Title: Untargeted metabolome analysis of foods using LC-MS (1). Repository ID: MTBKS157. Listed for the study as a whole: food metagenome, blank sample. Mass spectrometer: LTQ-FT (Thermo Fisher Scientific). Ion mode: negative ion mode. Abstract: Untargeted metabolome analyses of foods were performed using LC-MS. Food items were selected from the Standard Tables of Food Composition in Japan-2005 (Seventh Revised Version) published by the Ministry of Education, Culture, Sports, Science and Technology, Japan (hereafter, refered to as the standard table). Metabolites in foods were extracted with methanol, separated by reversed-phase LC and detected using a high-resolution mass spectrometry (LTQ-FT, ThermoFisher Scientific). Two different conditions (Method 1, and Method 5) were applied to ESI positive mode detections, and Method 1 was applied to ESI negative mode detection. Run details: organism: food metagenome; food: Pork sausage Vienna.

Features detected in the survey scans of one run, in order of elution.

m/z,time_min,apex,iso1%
561.638,73.19,7.2e3,-
957.137,73.19,6.3e3,-
480.815,73.19,5.6e3,-
745.548,73.19,5.5e3,-
564.280,73.19,5.3e3,-
450.226,73.19,4.9e3,-
749.430,73.19,4.6e3,-
450.790,73.19,4.4e3,-
963.545,73.19,4.3e3,-
670.716,73.19,4.2e3,-
251.061,73.19,3.3e3,-
251.059,73.19,3.1e3,-
251.077,73.19,3.1e3,-
843.105,73.22,2.6e4,-
562.956,73.22,2.3e4,-
287.048,73.22,1.6e4,20
516.977,73.22,1.4e4,-
673.227,73.22,1.4e4,-
847.075,73.22,1.2e4,-
846.079,73.22,1.2e4,-
518.840,73.22,1.0e4,-
841.134,73.22,9.8e3,-
518.467,73.22,8.8e3,-
483.724,73.22,8.8e3,-
483.075,73.22,7.8e3,-
520.718,73.22,7.7e3,-
674.489,73.22,7.4e3,-
564.723,73.22,7.0e3,-
560.762,73.22,6.7e3,-
960.971,73.22,6.6e3,-
1381.036,73.22,6.4e3,-
840.152,73.22,6.1e3,-
517.348,73.22,5.7e3,-
611.609,73.22,5.5e3,-
480.174,73.22,5.2e3,-
520.969,73.22,5.0e3,-
424.945,73.22,3.9e3,-
747.872,73.22,3.9e3,-
572.209,73.22,3.5e3,-
481.566,73.22,3.3e3,-
